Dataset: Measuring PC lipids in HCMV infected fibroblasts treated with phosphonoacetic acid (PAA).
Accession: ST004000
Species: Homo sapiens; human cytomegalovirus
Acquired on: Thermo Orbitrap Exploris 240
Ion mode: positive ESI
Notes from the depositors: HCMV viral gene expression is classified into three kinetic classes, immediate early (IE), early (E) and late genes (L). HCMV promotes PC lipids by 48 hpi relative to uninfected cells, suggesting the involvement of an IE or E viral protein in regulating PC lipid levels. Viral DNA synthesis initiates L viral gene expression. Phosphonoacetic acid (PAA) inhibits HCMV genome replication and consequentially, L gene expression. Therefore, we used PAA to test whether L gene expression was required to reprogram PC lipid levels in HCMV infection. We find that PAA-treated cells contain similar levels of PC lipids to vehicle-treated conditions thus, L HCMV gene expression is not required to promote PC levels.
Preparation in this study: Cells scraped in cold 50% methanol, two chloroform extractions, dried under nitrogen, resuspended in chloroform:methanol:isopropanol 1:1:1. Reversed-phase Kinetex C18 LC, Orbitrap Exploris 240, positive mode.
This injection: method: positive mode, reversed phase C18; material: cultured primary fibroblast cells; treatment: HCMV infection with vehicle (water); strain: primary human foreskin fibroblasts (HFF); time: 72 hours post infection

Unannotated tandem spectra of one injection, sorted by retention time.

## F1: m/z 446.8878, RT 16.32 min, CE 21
MAJOR (over 10%) | 409.9507, 342.3311, 268.2053, 208.8509, 174.9380, 166.1588, 79.0514, 69.0461

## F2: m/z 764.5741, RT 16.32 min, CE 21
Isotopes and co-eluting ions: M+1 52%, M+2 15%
MAJOR (over 10%) | 764.5740, 102.1277

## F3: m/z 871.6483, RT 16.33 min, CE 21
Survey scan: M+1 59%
MAJOR (over 10%) | 663.3671, 567.2737, 546.7648, 535.0976, 528.6756, 522.9858, 309.7620, 283.1583, 209.2010

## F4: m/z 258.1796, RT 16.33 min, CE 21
MAJOR (over 10%) | 258.1787, 203.0852, 196.0052
MINOR (up to 10%) | 229.7427, 193.8241, 183.1326, 53.0549

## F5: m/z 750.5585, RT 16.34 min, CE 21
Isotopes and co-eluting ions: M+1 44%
MAJOR (over 10%) | 750.5579, 88.1120

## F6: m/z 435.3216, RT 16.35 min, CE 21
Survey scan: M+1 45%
MAJOR (over 10%) | 435.3262, 369.0609, 283.0393, 265.7294, 58.9173

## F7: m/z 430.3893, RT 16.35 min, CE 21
MAJOR (over 10%) | 158.9640, 64.9775, 60.0809
MINOR (up to 10%) | 430.3889, 180.8347, 102.9574, 98.9845, 98.9010, 96.8587, 84.9911

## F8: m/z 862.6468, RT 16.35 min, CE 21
MAJOR (over 10%) | 862.6489, 795.5343, 617.2793, 413.2834, 272.9840, 213.9701, 205.8420, 202.0657, 202.0525, 200.2011, 169.0341, 133.9552

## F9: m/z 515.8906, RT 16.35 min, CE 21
MAJOR (over 10%) | 130.4080, 114.3755, 107.9666, 102.1279, 96.6621, 82.0517, 77.5178, 69.3233

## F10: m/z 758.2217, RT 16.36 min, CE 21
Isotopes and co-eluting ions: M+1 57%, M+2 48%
MAJOR (over 10%) | 758.2218, 429.0876, 415.0366, 359.0291, 299.0615, 281.0520
MINOR (up to 10%) | 503.1081, 355.0705, 341.0188, 228.8838, 221.0845, 184.0728, 164.0196, 149.0449

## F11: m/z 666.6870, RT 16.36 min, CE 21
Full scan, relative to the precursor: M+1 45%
MAJOR (over 10%) | 666.6883, 565.5645, 102.1277
MINOR (up to 10%) | 610.3982, 555.0734, 554.3373, 525.5508, 361.3266, 357.8760, 237.0396, 219.9722, 151.0632, 140.8417, 100.9801

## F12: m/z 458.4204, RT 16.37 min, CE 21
MAJOR (over 10%) | 359.6960, 113.8739, 56.0809

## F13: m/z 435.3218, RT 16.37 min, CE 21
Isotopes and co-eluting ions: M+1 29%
MAJOR (over 10%) | 391.2845, 339.9585, 128.1727, 116.0673, 107.9670, 51.9105

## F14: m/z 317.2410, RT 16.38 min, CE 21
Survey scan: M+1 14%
MAJOR (over 10%) | 102.1277, 76.8044
MINOR (up to 10%) | 134.4777, 116.4962, 80.1697, 55.2854

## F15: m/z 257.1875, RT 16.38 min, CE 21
MAJOR (over 10%) | 257.1875
MINOR (up to 10%) | 196.0051, 195.0129, 171.0003, 145.8669, 66.8935, 50.0707

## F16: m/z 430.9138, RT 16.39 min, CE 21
MAJOR (over 10%) | 158.9639, 60.0808
MINOR (up to 10%) | 430.9142, 311.7554, 310.8120, 257.7596, 201.0942, 179.9726, 177.0330, 175.1448, 119.1223, 112.8392, 64.9774, 52.0009

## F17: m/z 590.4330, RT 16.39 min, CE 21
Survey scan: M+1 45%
MAJOR (over 10%) | 590.4269, 584.5720, 566.3177, 184.7761, 175.2227, 102.1277, 96.1225, 93.9670, 78.0431

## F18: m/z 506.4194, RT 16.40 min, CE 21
MAJOR (over 10%) | 352.8538, 330.2811, 149.9478, 116.1073, 102.1277, 88.1122, 64.9774, 64.9245

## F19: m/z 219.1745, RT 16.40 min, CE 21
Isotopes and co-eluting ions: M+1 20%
MAJOR (over 10%) | 219.1741
MINOR (up to 10%) | 183.9055, 111.0988, 79.0775, 77.0130

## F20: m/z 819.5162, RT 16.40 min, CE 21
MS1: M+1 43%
MAJOR (over 10%) | 256.0394, 156.1744, 138.8157

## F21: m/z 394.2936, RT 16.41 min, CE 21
MAJOR (over 10%) | 341.7666, 209.1172, 168.0378, 150.0265, 149.0233, 139.1851, 96.1000

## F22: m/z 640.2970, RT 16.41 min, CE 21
MAJOR (over 10%) | 631.8480, 490.0743, 342.1958, 326.2400, 225.1876, 202.0658, 180.9694, 153.9816, 103.1311, 102.1277

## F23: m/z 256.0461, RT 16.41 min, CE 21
MAJOR (over 10%) | 256.0461, 194.0092
MINOR (up to 10%) | 125.1073, 88.0756

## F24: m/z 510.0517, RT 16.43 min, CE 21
MAJOR (over 10%) | 198.1497, 102.1281, 99.8902, 93.1213, 63.9538

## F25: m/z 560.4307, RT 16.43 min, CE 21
MAJOR (over 10%) | 450.5201, 424.1362, 318.8783, 233.2017, 204.2376, 181.8918, 170.1539, 158.9638, 121.9566

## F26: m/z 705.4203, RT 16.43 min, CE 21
MAJOR (over 10%) | 430.9286, 126.1599, 96.1973, 81.8565, 76.2732, 75.6399

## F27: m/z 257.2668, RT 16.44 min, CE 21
MAJOR (over 10%) | 257.2669
MINOR (up to 10%) | 196.0049, 195.0120, 194.0088, 111.1248

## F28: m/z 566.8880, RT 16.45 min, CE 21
MAJOR (over 10%) | 328.3404, 327.3372, 311.3140, 310.3309, 310.3104, 300.3095, 299.3050, 283.2820, 282.2979, 282.2799, 238.2986, 203.0851, 158.9641, 60.0594

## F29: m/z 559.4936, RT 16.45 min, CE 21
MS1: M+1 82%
MAJOR (over 10%) | 531.4954, 527.3791, 517.4466, 475.4003, 296.9262, 289.2523, 138.0256

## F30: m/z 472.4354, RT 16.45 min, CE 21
MAJOR (over 10%) | 449.3459, 317.3794, 240.3353, 209.7106, 207.6624, 115.3297, 102.1278, 82.5842, 65.1620, 54.8614

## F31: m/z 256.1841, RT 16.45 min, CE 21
MAJOR (over 10%) | 256.1841
MINOR (up to 10%) | 194.0092, 125.1072, 88.0757

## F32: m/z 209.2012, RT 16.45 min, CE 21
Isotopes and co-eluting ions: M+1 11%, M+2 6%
MAJOR (over 10%) | 209.2011
MINOR (up to 10%) | 149.0233

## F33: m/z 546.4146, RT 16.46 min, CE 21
MAJOR (over 10%) | 340.8715, 235.7653, 156.1386, 96.9448, 76.8986, 74.9459, 71.9795

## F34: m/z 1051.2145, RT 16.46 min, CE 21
MAJOR (over 10%) | 274.8886, 260.9990, 193.7675, 163.8757, 152.8550, 140.8518

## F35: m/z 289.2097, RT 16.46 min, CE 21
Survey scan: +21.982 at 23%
MAJOR (over 10%) | 102.1281, 88.1121, 84.8680
MINOR (up to 10%) | 177.0275

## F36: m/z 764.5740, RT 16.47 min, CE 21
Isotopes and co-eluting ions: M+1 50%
MAJOR (over 10%) | 764.5740, 102.1277

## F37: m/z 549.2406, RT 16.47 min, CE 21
MAJOR (over 10%) | 413.2657, 364.2322, 254.9844, 253.0525, 169.1786, 97.8751

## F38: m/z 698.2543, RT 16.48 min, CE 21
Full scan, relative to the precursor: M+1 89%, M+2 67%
MAJOR (over 10%) | 698.2546, 530.7321, 507.3625, 369.1224, 332.1862, 304.8640, 295.1028, 239.0948, 225.0428, 221.0846, 158.1216, 119.9568, 102.1280, 74.0965

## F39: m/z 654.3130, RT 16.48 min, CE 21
MAJOR (over 10%) | 529.1334, 467.0939, 380.3839, 374.1450, 344.8006, 279.7798, 257.7969, 191.1205, 116.0900, 89.1157, 88.1120, 84.1015

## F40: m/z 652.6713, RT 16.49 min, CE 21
MAJOR (over 10%) | 652.6724, 88.1121
MINOR (up to 10%) | 565.5719, 445.6863, 279.3323, 156.8294, 142.8578, 107.9277, 91.0612

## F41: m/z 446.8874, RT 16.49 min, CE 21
MAJOR (over 10%) | 314.9159, 174.9378, 149.0233

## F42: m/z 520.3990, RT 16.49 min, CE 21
MAJOR (over 10%) | 442.7167, 323.0096, 157.1116, 114.8852, 102.1277

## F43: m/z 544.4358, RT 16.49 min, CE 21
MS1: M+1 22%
MAJOR (over 10%) | 400.3341, 246.8184, 227.0833, 221.1092, 158.9641, 93.0965, 84.9108

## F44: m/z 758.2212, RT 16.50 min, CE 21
MAJOR (over 10%) | 758.2223, 429.0890, 415.0354, 359.0292, 355.0695, 299.0622, 281.0514
MINOR (up to 10%) | 503.1083, 341.0181, 239.0953, 225.0413, 221.0849, 199.1283, 149.0452

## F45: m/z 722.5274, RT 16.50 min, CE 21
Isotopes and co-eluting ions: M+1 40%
MAJOR (over 10%) | 722.5267, 663.4519, 607.3905, 551.3289
MINOR (up to 10%) | 517.7291, 495.2654, 464.3308, 445.4915, 264.1981, 222.2495, 198.2469, 187.2369, 114.8616

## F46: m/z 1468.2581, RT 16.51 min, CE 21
MAJOR (over 10%) | 889.1736, 563.5921, 452.4389, 267.9980, 249.7485, 222.8743, 187.0529

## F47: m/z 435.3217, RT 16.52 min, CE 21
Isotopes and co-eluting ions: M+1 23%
MAJOR (over 10%) | 435.3259, 189.9953, 78.1013, 63.9973

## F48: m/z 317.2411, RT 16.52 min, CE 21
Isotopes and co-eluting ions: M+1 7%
MAJOR (over 10%) | 236.2691, 102.1276
MINOR (up to 10%) | 313.7639, 128.0945, 51.0438

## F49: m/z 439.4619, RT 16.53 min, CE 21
MAJOR (over 10%) | 269.7334, 192.8935, 118.8952, 106.0056

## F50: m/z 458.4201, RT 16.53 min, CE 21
MAJOR (over 10%) | 347.3431, 309.0493, 153.0521, 88.1123, 77.9242

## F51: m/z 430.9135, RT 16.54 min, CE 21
MAJOR (over 10%) | 430.9139, 158.9640, 64.9774, 60.0808
MINOR (up to 10%) | 281.3427, 272.7246, 257.0340, 247.9079, 196.0562, 58.0700

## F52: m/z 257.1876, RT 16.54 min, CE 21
MAJOR (over 10%) | 257.1874
MINOR (up to 10%) | 237.8324, 226.9750, 204.8326, 203.0853, 195.0127, 96.9257, 77.0194, 65.8831, 62.9616

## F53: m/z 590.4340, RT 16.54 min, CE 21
MAJOR (over 10%) | 590.4290, 396.2048, 325.1950, 277.9171, 243.8376, 241.9301, 221.1946, 167.8681, 146.0322, 118.9902, 102.1276

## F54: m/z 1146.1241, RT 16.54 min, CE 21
MAJOR (over 10%) | 819.8164, 631.8287, 589.6547, 363.3698, 216.1738, 183.0261, 154.1429, 151.9071, 146.1786, 145.0518

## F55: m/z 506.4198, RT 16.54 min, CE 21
MAJOR (over 10%) | 494.9890, 348.4798, 249.1426, 246.4215, 102.1278, 91.2584, 59.2614, 58.7725

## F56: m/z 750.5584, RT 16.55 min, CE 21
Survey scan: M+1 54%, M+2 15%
MAJOR (over 10%) | 750.5585, 88.1120

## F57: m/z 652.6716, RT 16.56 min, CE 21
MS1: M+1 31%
MAJOR (over 10%) | 576.4016, 566.5714, 369.1179, 294.7301, 208.7542, 199.2260, 119.8802, 111.1041, 88.1121

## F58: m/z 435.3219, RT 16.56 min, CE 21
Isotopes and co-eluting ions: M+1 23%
MAJOR (over 10%) | 404.8120, 369.8955, 333.3974, 162.0910, 157.0846, 149.0233, 79.0960, 71.9571

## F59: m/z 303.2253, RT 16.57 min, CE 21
MAJOR (over 10%) | 203.0851, 102.1277
MINOR (up to 10%) | 255.8325, 114.0039

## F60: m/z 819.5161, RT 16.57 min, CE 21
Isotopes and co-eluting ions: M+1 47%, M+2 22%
MAJOR (over 10%) | 806.8093, 535.5556, 492.8153, 407.2082, 352.9046, 204.1376, 192.1126, 156.1745

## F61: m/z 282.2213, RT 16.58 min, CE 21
MAJOR (over 10%) | 282.2219, 203.0852
MINOR (up to 10%) | 254.2885, 243.7588, 236.7896, 212.7575, 142.8185, 127.9021, 125.8388, 104.0292, 71.9259

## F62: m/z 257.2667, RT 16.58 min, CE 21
MAJOR (over 10%) | 257.2669
MINOR (up to 10%) | 239.1188, 196.0052, 195.0127, 148.9582, 104.0990, 71.0801

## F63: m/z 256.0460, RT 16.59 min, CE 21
MAJOR (over 10%) | 256.0462, 194.0093
MINOR (up to 10%) | 125.1074, 88.0757

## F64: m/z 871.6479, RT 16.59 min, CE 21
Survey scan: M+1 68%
MAJOR (over 10%) | 856.3959, 846.8633, 731.1614, 703.5428, 638.4107, 346.7138, 291.2889, 227.2379, 209.2012, 132.8606, 92.0220

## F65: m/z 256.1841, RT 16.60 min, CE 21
MAJOR (over 10%) | 256.1840
MINOR (up to 10%) | 194.0092, 125.1073, 88.0757

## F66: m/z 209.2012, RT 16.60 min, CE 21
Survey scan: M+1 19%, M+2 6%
MAJOR (over 10%) | 209.2010
MINOR (up to 10%) | 167.0340, 149.0232

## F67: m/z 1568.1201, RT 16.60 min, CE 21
MAJOR (over 10%) | 1361.5406, 999.9034, 586.1284, 478.0819, 304.6189, 291.1528, 224.8354, 182.5489

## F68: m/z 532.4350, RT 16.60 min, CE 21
MAJOR (over 10%) | 289.0606, 142.1226, 101.8986, 63.9556, 60.9455

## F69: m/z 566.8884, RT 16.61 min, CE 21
MAJOR (over 10%) | 430.9136, 328.3408, 327.3376, 311.3141, 310.3305, 310.3103, 300.3090, 299.3050, 283.2822, 282.2982, 282.2785, 281.2951, 158.9639, 91.8733

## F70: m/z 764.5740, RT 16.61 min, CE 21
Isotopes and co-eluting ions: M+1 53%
MAJOR (over 10%) | 764.5737, 102.1276

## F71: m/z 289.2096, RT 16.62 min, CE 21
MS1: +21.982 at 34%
MAJOR (over 10%) | 169.1452, 88.1121, 53.0178
MINOR (up to 10%) | 95.8954

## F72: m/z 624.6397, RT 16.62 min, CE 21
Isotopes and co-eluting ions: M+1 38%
MAJOR (over 10%) | 566.5663, 563.8025, 527.3073, 513.2559, 496.2537, 457.1926, 450.3415, 422.6563, 419.8234, 408.8846, 408.8522, 163.0940, 88.1121, 80.9058

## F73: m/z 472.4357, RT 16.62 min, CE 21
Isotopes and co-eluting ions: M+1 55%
MAJOR (over 10%) | 414.2678, 397.7792, 355.7036, 316.0078, 291.1393, 182.9426, 102.1277, 95.1044

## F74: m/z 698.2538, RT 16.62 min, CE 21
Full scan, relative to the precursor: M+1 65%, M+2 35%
MAJOR (over 10%) | 698.2542, 487.2399, 456.8733, 432.0415, 369.1209, 310.2735, 295.1028, 239.0952, 221.0854, 202.0655, 164.1469

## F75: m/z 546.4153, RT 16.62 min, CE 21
MAJOR (over 10%) | 468.2306, 311.1481, 291.8588, 156.1382, 134.0240, 132.9991, 79.9607, 75.0547, 64.9776

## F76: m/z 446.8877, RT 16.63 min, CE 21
MAJOR (over 10%) | 323.3900, 174.9385, 149.0235, 127.1159

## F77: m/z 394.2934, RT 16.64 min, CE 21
MAJOR (over 10%) | 221.0923, 220.1158, 209.1169, 195.1237, 150.0266

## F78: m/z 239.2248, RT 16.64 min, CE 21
MAJOR (over 10%) | 102.1276
MINOR (up to 10%) | 131.0608, 95.0343, 82.0374

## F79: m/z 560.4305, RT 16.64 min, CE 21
MAJOR (over 10%) | 548.2477, 526.0542, 465.9462, 170.1537, 158.9641, 64.9773

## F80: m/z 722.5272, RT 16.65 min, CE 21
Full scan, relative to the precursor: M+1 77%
MAJOR (over 10%) | 722.5267, 663.4551, 607.3906, 551.3281, 495.2676
MINOR (up to 10%) | 649.0377, 441.4688, 270.9696, 222.2668, 83.9156

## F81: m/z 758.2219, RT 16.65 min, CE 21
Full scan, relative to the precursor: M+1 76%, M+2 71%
MAJOR (over 10%) | 758.2219, 503.1080, 429.0887, 415.0364, 299.0617, 281.0518
MINOR (up to 10%) | 359.0282, 355.0706, 341.0180, 240.1319, 239.0955, 221.0844, 202.0656, 149.0450

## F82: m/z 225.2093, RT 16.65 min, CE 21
MAJOR (over 10%) | 102.1276, 100.1120, 88.1121

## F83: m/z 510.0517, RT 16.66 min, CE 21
MAJOR (over 10%) | 407.9516, 159.0352, 153.8268

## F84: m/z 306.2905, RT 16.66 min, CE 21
MAJOR (over 10%) | 306.2918
MINOR (up to 10%) | 226.9332, 218.7633, 67.9863

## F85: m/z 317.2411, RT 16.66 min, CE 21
MAJOR (over 10%) | 102.1277
MINOR (up to 10%) | 302.1521, 130.9117

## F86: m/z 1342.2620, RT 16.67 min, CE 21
MAJOR (over 10%) | 797.9933, 559.0010, 531.6573, 504.9885, 466.2966

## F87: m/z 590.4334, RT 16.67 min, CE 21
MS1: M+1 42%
MAJOR (over 10%) | 548.8770, 537.3023, 510.8743, 161.8310, 102.1279, 76.9825, 69.9820

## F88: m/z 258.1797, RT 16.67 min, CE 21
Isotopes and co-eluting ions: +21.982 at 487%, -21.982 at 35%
MAJOR (over 10%) | 258.1789
MINOR (up to 10%) | 196.0052, 126.1480, 110.1491, 91.0957

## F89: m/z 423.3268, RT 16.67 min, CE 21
MAJOR (over 10%) | 423.3256
MINOR (up to 10%) | 174.8519, 163.8806, 67.9079

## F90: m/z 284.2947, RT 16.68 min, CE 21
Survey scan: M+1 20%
MAJOR (over 10%) | 284.2946
MINOR (up to 10%) | 284.0557

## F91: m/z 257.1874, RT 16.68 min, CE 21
MAJOR (over 10%) | 257.1877
MINOR (up to 10%) | 236.7619, 196.0053, 195.0131, 194.0097, 143.1176, 119.9223, 117.9568, 67.9779
